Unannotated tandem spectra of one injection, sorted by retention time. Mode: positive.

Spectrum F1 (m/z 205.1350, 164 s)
| M/Z | height |
| ----- | ----- |
| 143.0717 | 5 |
| 173.0312 | 5 |
| 174.9930 | 3 |
| 178.1230 | 20 |
| 179.1313 | 7 |
| 180.9809 | 6 |
| 205.1346 | 100 |

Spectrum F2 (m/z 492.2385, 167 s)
| M/Z | height |
| ----- | ----- |
| 76.0300 | 24 |
| 84.0518 | 78 |
| 85.0181 | 56 |
| 85.0565 | 23 |
| 87.0654 | 20 |
| 105.0072 | 100 |
| 113.0103 | 58 |
| 116.0220 | 41 |
| 130.0392 | 50 |
| 148.0478 | 42 |
| 216.0296 | 35 |
| 233.0616 | 29 |
| 234.0497 | 39 |
| 330.8996 | 22 |

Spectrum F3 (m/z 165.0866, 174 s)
| M/Z | height |
| ----- | ----- |
| 84.9675 | 100 |
| 86.0129 | 24 |
| 89.9449 | 9 |
| 95.0164 | 9 |
| 103.0155 | 13 |
| 103.0989 | 9 |
| 116.0133 | 12 |
| 120.9879 | 9 |
| 127.0567 | 15 |
| 134.9846 | 9 |
| 142.9917 | 14 |
| 144.9891 | 15 |
| 150.9723 | 11 |
| 159.0179 | 9 |

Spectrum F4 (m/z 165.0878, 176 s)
| M/Z | height |
| ----- | ----- |
| 77.0489 | 7 |
| 79.0306 | 7 |
| 79.0622 | 6 |
| 84.9672 | 100 |
| 86.0393 | 9 |
| 86.1052 | 14 |
| 95.0168 | 29 |
| 97.0277 | 10 |
| 113.9855 | 9 |
| 120.0874 | 7 |
| 120.9887 | 12 |
| 126.9727 | 8 |
| 132.9721 | 8 |
| 142.0747 | 7 |

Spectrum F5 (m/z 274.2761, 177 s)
| M/Z | height |
| ----- | ----- |
| 88.0822 | 44 |
| 102.0982 | 24 |
| 106.0937 | 7 |
| 149.0144 | 7 |
| 151.1133 | 10 |
| 172.0351 | 7 |
| 203.9390 | 22 |
| 204.9522 | 7 |
| 228.0415 | 7 |
| 234.9602 | 8 |
| 252.9711 | 7 |
| 256.2644 | 30 |
| 266.9554 | 10 |
| 274.2760 | 100 |

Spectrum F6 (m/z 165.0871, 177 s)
| M/Z | height |
| ----- | ----- |
| 81.0749 | 10 |
| 84.9660 | 100 |
| 86.0140 | 17 |
| 95.0155 | 33 |
| 98.0018 | 12 |
| 102.9700 | 11 |
| 108.9658 | 14 |
| 114.9549 | 12 |
| 122.0667 | 14 |
| 126.0295 | 13 |
| 134.9877 | 18 |
| 135.9753 | 10 |
| 150.9836 | 23 |
| 151.0755 | 23 |

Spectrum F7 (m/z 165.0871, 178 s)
| M/Z | height |
| ----- | ----- |
| 84.9674 | 100 |
| 86.0166 | 10 |
| 95.0157 | 42 |
| 100.0375 | 9 |
| 102.9853 | 9 |
| 105.9565 | 9 |
| 106.9716 | 8 |
| 114.9935 | 8 |
| 116.9725 | 23 |
| 120.9591 | 8 |
| 124.0939 | 7 |
| 133.9848 | 14 |
| 148.0257 | 8 |
| 152.9947 | 8 |

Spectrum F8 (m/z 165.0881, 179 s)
| M/Z | height |
| ----- | ----- |
| 84.9680 | 100 |
| 86.0108 | 27 |
| 91.0589 | 11 |
| 102.9753 | 27 |
| 110.0443 | 9 |
| 116.0181 | 9 |
| 116.9711 | 9 |
| 117.9885 | 12 |
| 118.9887 | 9 |
| 120.9873 | 9 |
| 124.9797 | 11 |
| 131.0543 | 10 |
| 142.9899 | 12 |
| 152.9945 | 9 |

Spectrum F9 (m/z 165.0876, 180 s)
| M/Z | height |
| ----- | ----- |
| 77.0061 | 10 |
| 79.0246 | 7 |
| 84.9664 | 100 |
| 95.0166 | 32 |
| 96.0321 | 7 |
| 97.0078 | 6 |
| 102.9738 | 16 |
| 107.0706 | 6 |
| 116.9753 | 7 |
| 120.9876 | 9 |
| 121.1129 | 8 |
| 124.0847 | 7 |
| 143.9743 | 7 |
| 144.0032 | 7 |

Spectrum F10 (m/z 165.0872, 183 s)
| M/Z | height |
| ----- | ----- |
| 75.0316 | 8 |
| 77.0056 | 15 |
| 84.9673 | 100 |
| 86.0087 | 21 |
| 95.0139 | 34 |
| 102.9783 | 18 |
| 107.0213 | 8 |
| 120.0909 | 8 |
| 120.9865 | 12 |
| 138.9898 | 9 |
| 142.0710 | 10 |
| 142.9912 | 14 |
| 152.9633 | 9 |
| 152.9884 | 10 |

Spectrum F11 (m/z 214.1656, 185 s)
| M/Z | height |
| ----- | ----- |
| 75.0341 | 19 |
| 77.0125 | 17 |
| 79.0278 | 100 |
| 84.9677 | 61 |
| 85.0551 | 18 |
| 93.0441 | 12 |
| 95.0211 | 18 |
| 97.0444 | 10 |
| 101.0511 | 9 |
| 102.9768 | 23 |
| 120.9837 | 10 |
| 153.0997 | 14 |
| 168.0133 | 10 |
| 191.1483 | 12 |

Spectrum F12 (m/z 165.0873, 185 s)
| M/Z | height |
| ----- | ----- |
| 77.9984 | 12 |
| 84.9670 | 100 |
| 86.0109 | 31 |
| 95.0155 | 37 |
| 96.0189 | 8 |
| 102.9782 | 14 |
| 104.9939 | 7 |
| 106.9847 | 7 |
| 112.9688 | 9 |
| 115.9877 | 7 |
| 120.0853 | 8 |
| 120.9884 | 8 |
| 151.0778 | 15 |
| 152.9922 | 10 |

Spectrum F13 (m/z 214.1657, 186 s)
| M/Z | height |
| ----- | ----- |
| 75.0336 | 13 |
| 79.0285 | 100 |
| 80.0284 | 8 |
| 81.0252 | 9 |
| 84.9684 | 25 |
| 95.0235 | 14 |
| 113.0352 | 9 |
| 117.0774 | 22 |
| 132.9711 | 7 |
| 149.1038 | 9 |
| 159.0859 | 7 |
| 191.1507 | 19 |
| 204.9465 | 7 |
| 214.1676 | 9 |

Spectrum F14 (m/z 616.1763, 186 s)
| M/Z | height |
| ----- | ----- |
| 468.0973 | 4 |
| 483.1276 | 14 |
| 484.1261 | 6 |
| 496.1526 | 8 |
| 497.1429 | 35 |
| 498.1486 | 100 |
| 499.1523 | 30 |
| 500.1538 | 7 |
| 555.1685 | 5 |
| 557.1663 | 80 |
| 558.1677 | 37 |
| 559.1667 | 5 |
| 614.1786 | 7 |
| 616.1780 | 88 |

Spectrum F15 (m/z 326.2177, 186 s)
| M/Z | height |
| ----- | ----- |
| 76.0303 | 8 |
| 79.0620 | 18 |
| 81.0772 | 100 |
| 86.9979 | 12 |
| 95.0915 | 33 |
| 105.0505 | 6 |
| 106.0726 | 10 |
| 107.0918 | 10 |
| 123.1214 | 6 |
| 124.0102 | 9 |
| 136.9345 | 7 |
| 228.1439 | 9 |
| 263.9032 | 12 |
| 326.2161 | 7 |

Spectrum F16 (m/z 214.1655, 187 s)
| M/Z | height |
| ----- | ----- |
| 75.0337 | 69 |
| 77.0126 | 18 |
| 79.0277 | 100 |
| 84.9679 | 63 |
| 92.9110 | 15 |
| 95.0206 | 26 |
| 97.0537 | 19 |
| 101.0690 | 16 |
| 111.0680 | 16 |
| 117.0785 | 19 |
| 125.9956 | 15 |
| 155.1286 | 28 |
| 155.9859 | 16 |
| 169.9828 | 16 |

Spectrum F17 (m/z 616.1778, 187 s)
| M/Z | height |
| ----- | ----- |
| 482.1216 | 4 |
| 483.1284 | 15 |
| 484.1342 | 10 |
| 496.1520 | 10 |
| 497.1442 | 37 |
| 498.1499 | 100 |
| 499.1524 | 35 |
| 500.1549 | 5 |
| 555.1705 | 4 |
| 557.1633 | 73 |
| 558.1654 | 22 |
| 559.1677 | 5 |
| 614.1860 | 4 |
| 616.1752 | 61 |

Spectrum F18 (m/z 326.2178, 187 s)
| M/Z | height |
| ----- | ----- |
| 79.0618 | 52 |
| 81.0779 | 100 |
| 93.0770 | 44 |
| 95.0933 | 62 |
| 107.0926 | 18 |
| 112.0569 | 14 |
| 121.1071 | 32 |
| 149.1382 | 32 |
| 159.1522 | 14 |
| 206.0562 | 15 |
| 209.1327 | 14 |
| 228.1383 | 28 |
| 243.0157 | 14 |
| 306.1974 | 15 |

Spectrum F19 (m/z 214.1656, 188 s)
| M/Z | height |
| ----- | ----- |
| 77.0465 | 15 |
| 79.0285 | 100 |
| 81.0064 | 20 |
| 81.0760 | 15 |
| 84.9674 | 55 |
| 93.0435 | 14 |
| 95.0208 | 23 |
| 97.0381 | 32 |
| 102.9760 | 25 |
| 106.9967 | 11 |
| 146.9972 | 13 |
| 169.9889 | 13 |
| 172.1769 | 11 |
| 209.2396 | 14 |

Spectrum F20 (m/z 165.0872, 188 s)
| M/Z | height |
| ----- | ----- |
| 79.0294 | 9 |
| 84.9668 | 100 |
| 86.0091 | 22 |
| 95.0176 | 14 |
| 104.0051 | 10 |
| 104.0212 | 9 |
| 104.0368 | 11 |
| 109.0740 | 8 |
| 114.0405 | 8 |
| 116.9728 | 11 |
| 120.0867 | 19 |
| 124.0647 | 13 |
| 128.9490 | 9 |
| 138.0815 | 11 |

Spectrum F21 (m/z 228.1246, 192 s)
| M/Z | height |
| ----- | ----- |
| 136.9591 | 7 |
| 140.0466 | 15 |
| 158.0533 | 26 |
| 176.0646 | 43 |
| 177.0695 | 8 |
| 192.0928 | 10 |
| 194.0745 | 85 |
| 197.1016 | 7 |
| 198.0333 | 7 |
| 209.1025 | 24 |
| 217.0501 | 9 |
| 217.1176 | 100 |
| 218.0735 | 23 |
| 226.1218 | 17 |

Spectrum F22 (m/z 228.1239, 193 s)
| M/Z | height |
| ----- | ----- |
| 140.0444 | 12 |
| 158.0536 | 20 |
| 176.0648 | 52 |
| 192.0921 | 29 |
| 194.0740 | 73 |
| 198.0341 | 8 |
| 199.0429 | 7 |
| 209.1039 | 13 |
| 212.0847 | 8 |
| 217.0522 | 8 |
| 217.1181 | 100 |
| 218.0771 | 15 |
| 218.1119 | 8 |
| 226.1204 | 19 |

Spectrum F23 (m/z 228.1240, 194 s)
| M/Z | height |
| ----- | ----- |
| 158.0562 | 26 |
| 176.0647 | 47 |
| 181.0310 | 7 |
| 192.0968 | 28 |
| 194.0741 | 58 |
| 199.0409 | 14 |
| 200.0638 | 14 |
| 209.1016 | 15 |
| 217.0538 | 9 |
| 217.1187 | 100 |
| 218.0716 | 21 |
| 218.1080 | 17 |
| 219.0792 | 9 |
| 226.1265 | 10 |

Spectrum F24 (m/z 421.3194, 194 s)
| M/Z | height |
| ----- | ----- |
| 124.0913 | 3 |
| 125.0767 | 10 |
| 126.0612 | 3 |
| 208.1509 | 7 |
| 209.1319 | 13 |
| 218.1331 | 8 |
| 275.1764 | 8 |
| 292.2033 | 19 |
| 293.1901 | 8 |
| 302.1902 | 14 |
| 303.1934 | 4 |
| 376.2608 | 100 |
| 377.2648 | 19 |
| 394.2738 | 7 |

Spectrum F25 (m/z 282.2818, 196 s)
| M/Z | height |
| ----- | ----- |
| 82.0732 | 20 |
| 102.0954 | 13 |
| 104.1137 | 21 |
| 136.9332 | 10 |
| 149.0184 | 9 |
| 154.9491 | 13 |
| 178.0408 | 9 |
| 184.0863 | 15 |
| 190.9661 | 15 |
| 193.9763 | 13 |
| 239.9480 | 11 |
| 252.2696 | 10 |
| 264.2675 | 10 |
| 282.2800 | 100 |

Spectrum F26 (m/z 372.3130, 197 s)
| M/Z | height |
| ----- | ----- |
| 84.0892 | 3 |
| 85.0355 | 100 |
| 95.0679 | 5 |
| 125.0768 | 10 |
| 131.0087 | 3 |
| 144.1076 | 4 |
| 208.1494 | 7 |
| 209.1323 | 8 |
| 210.1195 | 3 |
| 292.2031 | 6 |
| 293.1900 | 6 |
| 302.1874 | 3 |
| 313.2366 | 3 |
| 372.3133 | 21 |

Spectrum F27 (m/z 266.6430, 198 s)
| M/Z | height |
| ----- | ----- |
| 86.1041 | 59 |
| 104.1140 | 49 |
| 125.0053 | 25 |
| 136.9374 | 41 |
| 149.0139 | 10 |
| 154.9480 | 62 |
| 162.9539 | 12 |
| 163.0202 | 11 |
| 172.9568 | 37 |
| 180.9597 | 19 |
| 184.0802 | 29 |
| 190.9664 | 100 |
| 198.9724 | 21 |
| 216.9806 | 17 |

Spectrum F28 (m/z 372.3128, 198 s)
| M/Z | height |
| ----- | ----- |
| 85.0352 | 100 |
| 125.0755 | 11 |
| 134.0736 | 4 |
| 171.0266 | 4 |
| 208.1467 | 9 |
| 209.1352 | 10 |
| 216.9848 | 6 |
| 228.9140 | 5 |
| 274.9213 | 4 |
| 275.1791 | 10 |
| 292.2048 | 4 |
| 293.1811 | 4 |
| 302.1881 | 6 |
| 372.3122 | 18 |

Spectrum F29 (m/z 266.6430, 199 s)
| M/Z | height |
| ----- | ----- |
| 86.1038 | 75 |
| 104.1136 | 99 |
| 112.9968 | 25 |
| 125.0059 | 50 |
| 131.0050 | 31 |
| 136.9361 | 63 |
| 149.0159 | 28 |
| 154.9458 | 59 |
| 172.9565 | 92 |
| 184.0775 | 89 |
| 190.9662 | 100 |
| 198.9734 | 41 |
| 210.9712 | 26 |
| 216.9803 | 43 |

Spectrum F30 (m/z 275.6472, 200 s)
| M/Z | height |
| ----- | ----- |
| 79.0603 | 34 |
| 81.0775 | 64 |
| 86.1028 | 91 |
| 95.0929 | 38 |
| 98.9908 | 41 |
| 104.1122 | 100 |
| 112.9980 | 39 |
| 125.0070 | 93 |
| 172.9571 | 58 |
| 184.0773 | 99 |
| 190.9682 | 42 |
| 199.9416 | 66 |
| 216.9847 | 40 |
| 240.1071 | 40 |

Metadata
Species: Mus musculus
Mass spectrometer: impact
Material: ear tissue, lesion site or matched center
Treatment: Leishmania major infection
Time: 8 weeks post-infection
Extract: aqueous (50% methanol)
Project: Leishmania major ear infection Apr 2017
Repository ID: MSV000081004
